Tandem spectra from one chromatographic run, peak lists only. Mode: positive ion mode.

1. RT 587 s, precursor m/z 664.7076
59.0631(4)
284.2952(9)
340.3589(3)
440.2039(3)
495.2668(5)
496.2694(11)
551.3280(3)
552.3311(10)
606.6530(82)
608.3934(13)
629.5388(3)
646.6147(6)
647.6680(6)
664.7081(100)

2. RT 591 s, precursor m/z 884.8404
494.5644(100)
537.4808(6)
606.6825(9)
824.6963(4)
867.6992(8)
884.8511(15)

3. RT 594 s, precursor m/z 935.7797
59.0634(3)
848.8470(1)
850.6997(15)
858.6913(2)
875.5948(1)
900.7632(2)
918.7713(3)
935.7724(100)

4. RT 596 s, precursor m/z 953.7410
684.5279(9)
766.6052(14)
767.5972(6)
768.6317(12)
795.6174(8)
797.6295(48)
807.6588(8)
808.6608(14)
848.8002(64)
853.6220(6)
853.6533(19)
885.6609(9)
907.7451(12)
953.7442(100)

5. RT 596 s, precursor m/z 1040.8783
313.2758(3)
339.2965(2)
577.5206(5)
579.5349(4)
594.5781(2)
622.6124(8)
640.6273(17)
784.6548(3)
860.8525(4)
878.8539(10)
987.7470(4)
1005.7919(2)
1022.8972(5)
1040.8827(100)

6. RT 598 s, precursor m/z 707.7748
88.1139(6)
284.2940(3)
340.3567(3)
508.5859(8)
509.5884(18)
510.5787(3)
620.6646(100)
707.7723(45)

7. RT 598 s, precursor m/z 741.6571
59.0633(8)
508.5888(7)
509.5866(4)
524.4615(4)
524.4853(3)
576.8621(6)
577.8533(61)
659.9276(22)
659.9537(5)
706.7083(3)
741.6557(100)

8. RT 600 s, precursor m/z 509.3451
256.2990(100)
257.3029(66)
284.3311(100)
285.3342(84)

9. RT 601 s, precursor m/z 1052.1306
508.5799(100)
625.6288(3)
632.6317(3)
633.6379(5)
1033.9197(54)
1052.1311(95)

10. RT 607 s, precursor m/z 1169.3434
59.0615(2)
300.3259(3)
508.5868(14)
509.5901(6)
520.5731(6)
522.6119(1)
534.5977(35)
535.6002(33)
852.7177(4)
1169.3347(100)

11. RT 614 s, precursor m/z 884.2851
563.5004(10)
578.8043(3)
579.8192(30)
580.8299(29)
581.8403(6)
597.4760(4)
601.5239(4)
611.8841(17)
612.8951(13)
613.8951(8)
625.5238(9)
699.5223(3)
867.7491(5)
884.2836(100)

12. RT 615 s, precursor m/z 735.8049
88.1131(7)
648.6993(100)
735.8005(62)

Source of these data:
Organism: Mus musculus
Study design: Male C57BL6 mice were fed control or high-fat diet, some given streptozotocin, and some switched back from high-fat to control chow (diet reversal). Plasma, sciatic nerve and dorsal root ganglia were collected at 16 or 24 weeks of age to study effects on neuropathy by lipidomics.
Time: 24 weeks of age
Strain: C57BL/6
Material: sciatic nerve
Treatment: high-fat diet, diet reversed to control
Dataset: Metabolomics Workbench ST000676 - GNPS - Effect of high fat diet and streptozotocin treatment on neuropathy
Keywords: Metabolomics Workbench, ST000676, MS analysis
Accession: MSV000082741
